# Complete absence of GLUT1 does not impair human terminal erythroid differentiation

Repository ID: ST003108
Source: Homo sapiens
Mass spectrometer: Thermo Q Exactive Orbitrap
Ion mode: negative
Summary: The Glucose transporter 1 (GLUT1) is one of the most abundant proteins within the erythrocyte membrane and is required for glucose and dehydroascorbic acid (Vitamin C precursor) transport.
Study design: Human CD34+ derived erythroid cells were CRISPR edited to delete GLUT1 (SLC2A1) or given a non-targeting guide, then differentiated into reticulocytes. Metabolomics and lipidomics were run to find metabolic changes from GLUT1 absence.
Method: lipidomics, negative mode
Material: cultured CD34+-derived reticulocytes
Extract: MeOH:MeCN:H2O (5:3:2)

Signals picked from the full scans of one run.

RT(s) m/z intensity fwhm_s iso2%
60 377.208 2.6e4 2 -
60 211.170 2.4e4 61 -
60 202.108 2.1e4 13 -
60 207.138 1.9e4 2 -
60 539.185 1.8e4 3 -
60 174.933 1.8e4 51 -
60 245.150 1.8e4 28 -
60 1177.179 1.8e4 43 -
60 198.856 1.7e4 18 -
60 198.088 1.6e4 45 -
60 241.156 1.5e4 28 -
60 132.044 1.4e4 22 -
60 457.182 1.7e5 4 -
60 587.359 1.6e5 2 -
60 179.859 9.2e4 26 -
60 367.108 6.8e4 4 -
60 197.093 5.9e4 81 -
60 218.094 5.8e4 4 -
60 410.114 5.0e4 3 -
60 269.151 4.8e4 65 -
60 1025.163 4.0e4 26 -
60 210.124 3.9e4 46 -
60 473.156 3.7e4 4 -
60 315.158 3.4e4 3 -
60 369.105 3.1e4 3 -
60 279.160 2.5e4 3 -
60 409.116 2.2e4 2 -
60 168.066 2.2e4 62 -
60 144.056 2.1e4 38 -
60 142.050 2.0e4 44 -
60 156.102 1.9e4 33 -
60 242.005 1.8e4 5 -
60 283.192 1.4e4 3 -
61 137.891 4.9e4 10 -
61 152.082 2.9e4 52 -
61 158.081 2.7e4 135 -
61 171.113 2.6e4 63 -
61 190.855 2.3e4 19 -
61 240.090 2.1e4 5 -
61 412.075 2.0e4 3 -
61 241.056 2.0e4 12 -
61 177.066 1.8e4 59 -
61 134.071 1.6e4 30 -
61 173.092 1.3e4 4 -
61 178.858 1.7e5 26 -
61 155.082 4.7e4 75 -
61 210.931 4.0e4 43 -
61 224.140 3.8e4 54 -
61 166.993 3.4e4 64 -
61 205.098 2.3e4 46 -
61 150.055 2.2e4 114 -
61 1176.180 2.0e4 27 -
61 249.136 1.9e4 45 -
61 227.140 1.8e4 49 -
62 135.894 9.7e4 20 -
62 184.858 3.5e4 27 -
62 320.098 3.4e4 7 -
62 540.054 2.2e4 8 -
62 204.940 2.1e4 42 -
62 145.086 1.9e4 61 -
62 237.135 1.5e4 5 -
62 160.934 3.9e4 78 -
62 401.097 2.6e4 7 -
62 134.896 2.3e4 6 -
62 169.061 1.6e4 18 -
62 527.970 1.4e4 4 -
62 174.860 1.6e5 27 -
62 211.929 7.6e4 45 -
62 322.069 3.9e4 8 -
62 328.059 3.3e4 8 -
62 194.853 3.3e4 10 -
62 170.832 2.8e4 14 -
62 662.102 2.2e4 7 -
62 311.024 2.2e4 7 -
62 195.855 1.9e4 9 -
62 245.093 1.8e4 10 -
62 235.170 1.6e4 4 -
63 139.050 2.3e4 47 -
63 239.070 2.1e4 11 -
63 335.090 2.1e4 7 -
63 342.044 1.8e4 3 -
63 198.856 1.7e4 3 -
63 199.108 1.7e4 27 -
63 195.077 1.5e4 27 -
63 198.851 1.5e4 3 -
63 266.151 1.3e4 17 -
63 320.062 3.2e4 9 -
63 259.073 2.4e4 7 -
63 212.927 2.4e4 41 -
63 167.833 2.0e4 5 -
63 341.109 1.9e4 8 -
63 353.161 1.8e4 2 -
63 240.052 1.5e4 3 -
63 210.113 1.3e4 27 -
63 270.216 1.3e4 26 -
63 132.029 1.2e4 2 -
64 177.859 1.6e5 27 -
64 295.050 1.1e5 7 -
64 176.858 1.1e5 27 -
64 182.861 1.0e5 27 -
64 153.867 9.7e4 8 -
64 354.061 6.4e4 9 -
64 155.865 6.3e4 8 -
64 317.976 5.2e4 44 -
64 215.032 4.6e4 5 -
64 196.854 4.6e4 22 -
64 213.926 2.8e4 42 -
64 193.854 2.6e4 25 -
64 141.021 2.5e4 5 -
64 168.835 2.0e4 18 -
64 159.938 2.0e4 110 -
64 565.048 2.0e4 4 -
64 141.010 1.9e4 6 -
64 217.029 1.8e4 3 -
64 141.011 1.6e4 3 -
64 252.074 1.4e4 3 -
64 235.120 1.3e4 14 -
64 211.075 6.6e4 7 -
64 163.839 6.2e4 10 -
64 165.836 5.7e4 10 -
64 606.075 4.7e4 8 -
64 238.089 2.7e4 9 -
64 209.118 2.7e4 9 -
64 209.060 1.4e4 3 -
64 212.845 1.3e4 5 -
64 132.867 2.7e4 15 -
64 305.069 2.0e4 4 -
64 190.859 1.4e4 3 -
65 226.181 1.7e4 2 -
65 239.129 1.4e5 3 -
65 266.103 3.7e4 3 -
65 654.111 3.3e4 3 -
65 241.156 1.9e4 25 -
65 171.077 1.4e4 26 -
65 265.050 1.4e4 6 -
65 264.135 1.4e4 13 -
65 260.141 1.3e4 16 -
65 145.051 1.2e4 3 -
65 132.044 1.2e4 24 -
66 164.020 4.0e4 59 -
66 213.847 1.5e4 3 -
66 275.152 1.4e4 9 -
66 173.071 1.2e4 20 -
66 273.135 1.1e4 2 -
66 299.044 1.0e4 7 -
66 182.118 1.0e4 3 -
66 202.939 9.1e3 4 -
67 526.223 4.5e4 3 -
67 214.144 1.3e4 24 -
67 298.047 1.2e4 2 -
67 1178.177 1.1e4 5 -
67 280.167 1.1e4 3 -
67 251.165 1.5e4 4 -
67 815.179 1.1e4 2 -
68 301.121 5.3e4 3 -
68 417.228 4.0e4 3 -
68 207.138 3.2e4 3 -
68 307.155 2.6e4 3 -
68 270.252 1.4e4 24 -
68 175.133 9.6e3 5 -
68 192.102 9.5e3 5 -
68 976.486 1.6e4 4 -
68 296.978 1.6e4 2 -
68 150.001 1.4e4 25 -
68 221.066 9.7e3 3 -
68 362.970 8.3e4 3 -
68 271.166 8.9e3 3 -
68 1159.169 8.7e3 2 -
68 218.093 8.6e3 4 -
69 158.089 1.2e4 23 -
69 969.194 1.0e4 2 -
69 182.950 1.0e4 16 -
69 257.140 9.7e3 3 -
69 282.252 9.7e3 4 -
69 227.108 2.1e4 4 -
69 237.973 1.1e4 3 -
69 224.032 1.0e4 5 -
69 266.989 1.0e4 2 -
69 176.092 8.9e3 3 -
69 203.029 2.7e4 47 -
69 238.119 1.1e4 14 -
69 162.019 1.1e4 7 -
69 201.940 9.7e3 8 -
69 130.086 8.1e3 4 -
70 297.171 2.1e4 3 -
70 178.061 1.1e4 10 -
70 265.156 8.6e3 2 -
70 669.402 4.6e4 3 -
70 240.871 1.6e4 28 -
70 649.143 1.5e4 2 -
70 876.147 1.4e4 25 -
70 327.135 1.4e4 2 -
70 469.244 1.3e4 2 -
70 241.119 1.2e4 13 -
70 253.156 1.1e4 16 -
70 235.170 1.1e4 2 -
70 201.077 1.0e4 9 -
70 1158.169 1.0e4 3 -
71 1227.339 8.4e4 2 34
71 267.114 6.3e4 3 -
71 569.173 4.2e4 3 -
71 695.169 2.8e4 3 -
71 711.142 1.8e4 2 -
71 894.157 1.2e4 8 -
71 659.171 9.8e3 2 -
71 278.151 9.2e3 4 -
71 614.173 4.2e4 3 -
71 299.135 1.5e4 2 -
71 601.166 1.5e4 2 -
71 1175.179 1.3e4 24 -
71 334.083 1.3e4 2 -
71 255.100 1.1e4 2 -
71 239.067 9.9e3 7 -
71 239.126 7.3e4 3 -
71 189.979 1.3e4 13 -
71 171.946 1.1e4 3 -
71 154.106 1.1e4 8 -
71 234.872 1.0e4 4 -
71 214.108 9.8e3 6 -
72 895.155 1.1e4 4 -
72 242.184 9.9e3 5 -
72 255.160 9.6e3 14 -
72 247.120 9.1e3 3 -
72 211.097 9.9e3 5 -
72 237.136 9.2e3 6 -
73 162.939 2.7e4 22 -
73 487.255 1.3e4 2 -
73 218.999 1.2e4 23 -
73 211.919 1.1e4 7 -
73 176.092 1.1e4 7 -
73 178.087 1.1e4 12 -
73 265.156 1.0e4 4 -
73 969.191 8.7e3 4 -
73 301.166 8.5e3 6 -
73 219.175 9.1e4 3 -
73 893.156 1.4e4 24 -
73 1178.178 1.2e4 12 -
73 431.229 1.1e4 2 -
74 237.973 1.1e4 14 -
74 251.060 1.0e4 2 -
74 393.963 9.1e3 7 -
74 255.219 7.8e3 2 -
74 213.055 4.7e4 3 -
74 194.082 9.9e3 5 -
74 175.133 8.8e3 8 -
75 143.081 1.3e4 23 -
75 237.871 9.9e3 6 -
76 409.223 6.0e4 3 -
76 267.114 1.1e5 3 -
76 275.166 6.0e4 3 -
76 283.192 2.6e4 4 -
76 285.126 1.7e4 2 -
76 291.070 1.5e4 2 -
76 265.181 1.5e4 3 -
76 265.145 1.1e4 2 -
76 235.145 1.2e4 12 -
76 1118.211 1.1e4 7 -
76 364.213 1.0e4 2 -
76 192.102 9.5e3 4 -
76 154.106 9.2e3 8 -
76 134.060 8.7e3 5 -
76 296.162 8.5e3 4 -
77 269.131 2.2e4 2 -
77 209.154 1.2e4 3 -
77 167.090 1.1e4 22 -
77 221.066 8.8e3 3 -
77 309.171 1.4e5 3 -
77 285.207 3.7e4 4 -
77 222.077 2.8e4 3 -
77 610.336 1.8e4 7 -
77 156.102 1.8e4 26 -
77 417.156 1.7e4 3 -
77 287.151 9.6e3 5 -
77 198.124 9.1e3 2 -
77 144.102 9.1e3 6 -
77 179.101 8.7e3 5 -
78 373.142 6.9e4 3 -
78 375.139 2.0e4 2 -
78 301.145 1.6e4 25 -
78 279.160 1.5e4 2 -
78 281.176 1.3e4 4 -
78 877.124 1.1e4 3 -
78 217.013 9.9e3 11 -
78 214.152 8.7e3 5 -
78 218.006 9.2e4 120 -
78 205.159 1.5e4 3 -
78 299.044 1.4e4 15 -
78 201.077 1.1e4 13 -
78 289.167 7.8e3 6 -
79 166.063 1.1e5 3 -
79 151.039 4.8e4 3 -
79 167.070 2.4e4 4 -
79 215.128 1.4e4 26 -
79 475.201 7.1e4 2 -
79 243.196 3.4e4 5 -
79 371.066 2.1e4 28 -
79 417.228 1.3e4 2 -
80 448.307 3.2e4 2 -
80 201.017 9.3e3 6 -
80 170.832 9.0e3 3 -
80 427.234 1.4e5 2 -
80 487.255 1.1e5 2 -
80 490.229 4.9e4 2 -
80 327.135 2.2e4 2 -
80 1086.129 1.1e4 4 -
80 315.075 9.7e3 3 -
80 184.133 9.0e3 5 -
81 261.135 1.0e4 4 -
81 275.151 9.3e3 2 -
81 181.086 1.1e4 19 -
81 255.171 9.6e3 6 -
81 188.092 9.6e3 8 -
81 495.260 1.4e5 2 -
81 243.160 5.4e4 3 -
81 283.166 3.7e4 64 -
81 146.081 1.5e4 26 -
81 267.197 1.5e4 3 -
81 393.228 1.5e4 2 -
81 219.139 1.2e4 2 -
81 235.120 1.2e4 5 -
81 167.118 9.6e3 6 -
82 311.187 4.3e4 3 -
82 349.202 2.2e4 3 -
82 395.244 1.5e4 5 -
82 181.946 1.1e4 4 -
82 359.015 1.1e4 13 -
82 201.149 1.0e4 16 -
82 201.015 9.9e3 22 -
82 211.097 8.3e3 5 -
82 447.135 1.0e5 3 -
82 383.208 2.3e4 2 -
82 199.097 1.8e4 59 -
82 227.128 1.5e4 25 -
82 298.047 1.4e4 19 -
82 260.141 1.2e4 4 -
82 227.108 9.0e3 2 -
83 190.099 1.3e5 3 -
83 275.165 8.7e4 3 -
83 259.137 3.6e4 2 -
83 257.240 1.8e4 59 -
83 281.176 1.1e4 3 -
83 251.165 1.1e4 3 -
83 263.151 1.0e4 4 -
83 266.151 9.9e3 3 -
83 244.155 9.8e3 18 -
83 295.109 9.8e4 3 -
83 411.239 7.5e4 5 -
83 292.168 1.0e4 2 -
84 255.197 1.0e5 5 -
84 283.111 5.5e4 2 -
84 168.002 3.0e4 92 -
84 217.087 1.8e4 2 -
84 228.160 3.0e4 40 -
84 299.026 1.5e4 23 -
84 371.244 1.4e4 2 -
84 1115.213 1.3e4 24 -
84 1159.168 1.2e4 17 -
84 241.119 1.1e4 8 -
84 134.060 9.7e3 7 -
84 803.106 9.4e3 5 -
84 177.091 5.5e4 2 -
84 248.080 5.0e4 6 -
84 313.239 1.7e4 7 -
84 172.105 1.5e4 23 -
84 498.171 1.3e4 5 -
84 175.962 1.2e4 13 -
84 265.156 1.2e4 4 -
84 235.961 1.0e4 22 -
84 192.981 1.0e4 14 -
84 197.081 9.6e3 5 -
84 815.178 9.5e3 5 -
84 177.077 9.2e3 3 -
85 157.035 2.4e4 33 -
85 206.064 1.5e4 2 -
85 282.252 1.3e4 16 -
85 314.078 1.2e4 21 -
85 273.135 1.1e4 15 -
85 216.853 1.1e4 20 -
85 192.102 9.8e3 8 -
85 206.129 9.7e3 6 -
85 269.176 9.5e3 4 -
85 253.217 3.3e4 65 -
85 227.022 2.9e4 2 -
85 226.994 1.9e4 46 -
85 241.039 1.7e4 2 -
85 225.160 1.4e4 26 -
85 477.213 1.3e4 18 -
85 189.103 9.9e3 7 -
85 186.121 9.8e3 4 -
85 153.055 9.7e3 5 -
86 202.026 1.4e5 110 -
86 306.077 7.1e4 3 -
86 846.422 5.1e4 2 -
86 539.338 2.7e4 2 -
86 346.975 2.1e4 2 -
86 249.186 1.7e4 9 -
86 811.533 1.3e4 19 -
86 490.229 1.1e4 2 -
86 245.140 9.9e3 3 -
86 159.014 9.7e3 4 -
